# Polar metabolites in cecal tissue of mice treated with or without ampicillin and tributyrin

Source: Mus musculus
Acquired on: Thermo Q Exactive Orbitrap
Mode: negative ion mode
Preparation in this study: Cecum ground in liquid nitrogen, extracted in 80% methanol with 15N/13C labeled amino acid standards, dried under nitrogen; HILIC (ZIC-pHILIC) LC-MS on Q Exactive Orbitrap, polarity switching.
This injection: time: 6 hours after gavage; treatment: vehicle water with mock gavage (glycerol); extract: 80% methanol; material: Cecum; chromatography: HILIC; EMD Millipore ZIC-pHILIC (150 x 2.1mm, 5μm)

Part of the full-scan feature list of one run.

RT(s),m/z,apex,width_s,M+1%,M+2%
507,607.315,1.2e5,48,-,-
507,485.148,5.6e4,11,22,-
507,569.334,4.8e4,29,34,-
509,60.978,1.4e5,8,-,-
509,186.077,9.2e4,21,-,-
509,441.103,8.2e4,13,23,-
510,113.024,1.4e5,56,-,-
510,61.008,1.4e5,8,-,-
510,173.057,7.7e4,17,-,-
510,201.088,5.1e4,17,-,-
510,193.024,5.0e4,109,-,-
510,67.030,4.8e4,12,-,-
512,190.051,9.5e4,23,-,-
512,160.040,6.0e4,25,-,-
512,255.080,4.9e4,23,-,-
513,483.095,1.8e5,17,22,4
513,494.171,7.5e4,19,24,-
513,503.233,5.9e4,25,-,-
513,483.206,5.6e4,21,31,-
514,229.144,4.8e5,37,-,-
514,175.025,1.1e5,25,-,-
514,131.036,5.5e4,6,-,-
515,567.172,2.0e5,13,29,7
516,91.030,1.3e5,10,-,-
516,105.002,5.2e4,21,-,-
517,447.094,2.3e5,17,25,4
517,475.110,8.5e4,17,19,-
518,61.008,1.3e5,12,-,-
518,157.087,8.0e4,58,-,-
518,107.050,6.6e4,19,-,-
518,285.087,6.3e4,17,-,-
520,74.991,1.0e5,27,-,-
522,166.054,4.3e5,50,-,-
522,128.035,2.2e5,166,-,-
522,61.008,1.3e5,12,-,-
522,60.977,9.7e4,6,-,-
522,213.023,4.9e4,17,-,-
522,517.318,5.8e4,67,-,-
524,111.009,3.7e5,94,-,-
524,112.052,3.1e5,29,-,-
524,130.023,2.0e5,125,-,-
524,153.019,8.2e4,19,-,-
524,487.307,1.6e5,138,33,-
526,184.061,2.2e5,21,8,-
526,173.045,8.4e4,44,-,-
528,73.017,1.5e5,8,-,-
528,123.902,6.8e4,25,-,-
528,122.036,6.4e4,15,-,-
528,536.208,3.0e5,19,29,4
530,121.066,9.2e4,19,-,-
530,186.113,4.9e4,50,-,-
532,82.041,3.0e5,10,-,-
532,91.030,1.5e5,8,-,-
532,131.036,1.2e5,10,-,-
532,160.061,9.2e4,21,-,-
532,202.029,7.8e4,23,-,-
532,187.061,5.5e4,63,-,-
532,93.009,5.1e4,15,-,-
532,619.278,9.3e4,38,-,-
534,166.054,4.1e5,128,-,-
534,73.016,1.8e5,13,-,-
534,119.050,1.3e5,23,-,-
534,194.997,7.1e4,27,-,-
534,230.148,5.9e4,38,-,-
536,756.184,7.3e4,33,30,10
537,61.008,1.4e5,12,-,-
538,456.181,1.0e5,27,23,4
538,603.316,7.7e4,36,-,-
539,144.045,3.5e5,21,-,-
539,132.012,1.5e5,21,-,-
539,60.977,1.3e5,19,-,-
539,131.036,1.1e5,15,-,-
539,226.996,7.4e4,33,-,-
541,146.061,1.5e5,21,-,-
541,142.998,8.0e4,23,-,-
542,602.312,2.3e5,38,-,-
543,219.087,4.7e4,21,-,-
544,479.302,6.2e4,23,28,6
545,221.030,1.3e5,27,-,-
545,100.004,9.2e4,96,-,-
545,147.045,6.4e4,17,-,-
545,160.007,5.8e4,23,-,-
547,102.020,6.8e4,27,-,-
549,148.051,9.6e4,6,-,-
549,173.095,6.0e4,17,-,-
551,144.030,8.1e4,23,-,-
551,149.046,8.1e4,32,-,-
553,117.019,4.7e5,25,5,-
553,102.056,2.4e5,61,-,-
553,144.103,2.3e5,21,8,-
553,162.077,1.8e5,21,-,-
553,116.072,1.4e5,40,-,-
553,331.119,8.2e4,23,30,-
555,130.051,2.1e5,27,-,-
555,188.093,1.4e5,27,-,-
555,142.051,8.8e4,30,-,-
555,227.129,5.7e4,44,-,-
557,148.052,1.5e5,17,-,-
557,131.036,1.3e5,10,-,-
557,73.029,1.2e5,45,-,-
557,105.046,6.9e4,8,-,-
557,392.120,5.6e4,13,-,-
557,144.057,5.2e4,40,-,-
558,82.041,3.5e5,27,-,-
558,145.052,3.1e5,11,-,-
558,112.052,2.7e5,17,-,-
558,121.052,2.0e5,36,-,-
558,91.030,1.9e5,27,-,-
558,120.057,1.8e5,38,-,-
558,136.052,1.7e5,51,-,-
558,66.010,1.6e5,13,-,-
558,122.036,1.3e5,31,-,-
558,150.067,1.2e5,52,-,-
558,90.010,9.8e4,52,-,-
558,69.009,7.9e4,25,-,-
558,175.062,7.6e4,17,-,-
558,173.083,7.5e4,17,-,-
558,198.078,7.4e4,21,-,-
558,227.067,6.1e4,66,-,-
558,177.078,6.0e4,15,-,-
558,172.063,6.0e4,17,-,-
558,189.078,6.0e4,38,-,-
558,146.072,5.7e4,44,-,-
558,162.067,5.4e4,29,-,-
558,116.025,4.8e4,36,-,-
559,514.673,6.8e4,29,36,6
560,111.009,2.9e5,10,-,-
560,236.114,1.7e5,13,-,-
560,147.066,1.1e5,25,-,-
560,190.108,8.6e4,15,-,-
562,322.117,2.1e5,23,-,-
562,60.978,1.1e5,15,-,-
563,470.230,5.0e4,21,26,-
564,281.099,2.4e5,13,12,-
565,513.665,5.8e4,27,40,-
566,322.618,5.7e4,40,-,-
568,60.978,1.0e5,6,-,-
568,449.109,1.6e5,21,24,4
570,62.004,7.1e4,17,-,-
570,184.098,5.4e4,17,-,-
570,514.282,5.4e4,23,27,-
574,82.041,3.7e5,214,-,-
574,73.017,2.5e5,19,-,-
574,66.010,1.8e5,8,-,-
574,108.020,1.4e5,9,-,-
574,131.036,1.3e5,19,-,-
574,335.061,6.0e4,24,-,-
574,93.009,6.0e4,8,-,-
574,94.005,5.1e4,9,-,-
574,162.067,5.0e4,8,-,-
574,600.296,1.9e5,40,33,-
574,616.224,4.8e4,21,32,-
577,330.069,3.1e5,19,13,-
578,803.236,1.8e5,13,36,10
578,573.110,9.3e4,19,-,-
578,671.276,5.3e4,26,42,-
579,63.992,2.5e5,42,-,-
579,268.070,2.0e5,17,-,-
580,557.136,2.3e5,17,23,5
580,543.140,1.7e5,17,24,-
580,478.162,1.7e5,21,21,-
580,598.150,1.3e5,19,24,5
580,485.222,1.1e5,24,28,-
581,61.008,8.9e4,11,-,-
581,62.004,8.3e4,9,-,-
581,352.051,5.5e4,21,-,-
583,481.208,8.9e4,23,30,5
585,62.997,3.7e5,72,-,-
585,616.291,3.3e5,40,33,6
587,156.963,1.2e5,30,-,-
587,61.972,9.5e4,24,-,-
587,755.318,2.3e5,15,41,13
587,467.086,8.5e4,28,21,-
589,112.052,2.7e5,96,-,-
589,196.028,1.3e5,21,-,-
589,253.031,1.1e5,43,-,-
589,478.187,6.2e4,30,27,-
591,173.083,6.3e4,13,-,-
591,190.072,5.3e4,15,-,-
592,128.035,2.7e5,30,-,-
592,146.966,1.7e5,23,-,-
592,62.985,1.3e5,40,-,-
592,255.019,1.0e5,40,-,-
592,350.120,8.3e4,13,-,-
592,333.130,5.7e4,11,-,-
594,126.905,2.0e5,47,-,-
594,338.088,1.1e5,17,-,-
594,62.004,8.7e4,17,-,-
594,108.057,5.0e4,17,-,-
595,509.219,1.2e5,23,26,-
595,572.215,6.0e4,15,30,-
596,89.052,1.2e5,9,-,-
596,129.056,6.7e4,848,-,-
597,698.325,8.4e4,21,42,15
597,525.193,5.5e4,23,30,12
598,209.067,3.6e5,17,-,-
598,163.061,2.3e5,19,-,-
598,69.009,1.0e5,9,-,-
598,60.977,9.1e4,11,-,-
598,61.972,6.0e4,15,-,-
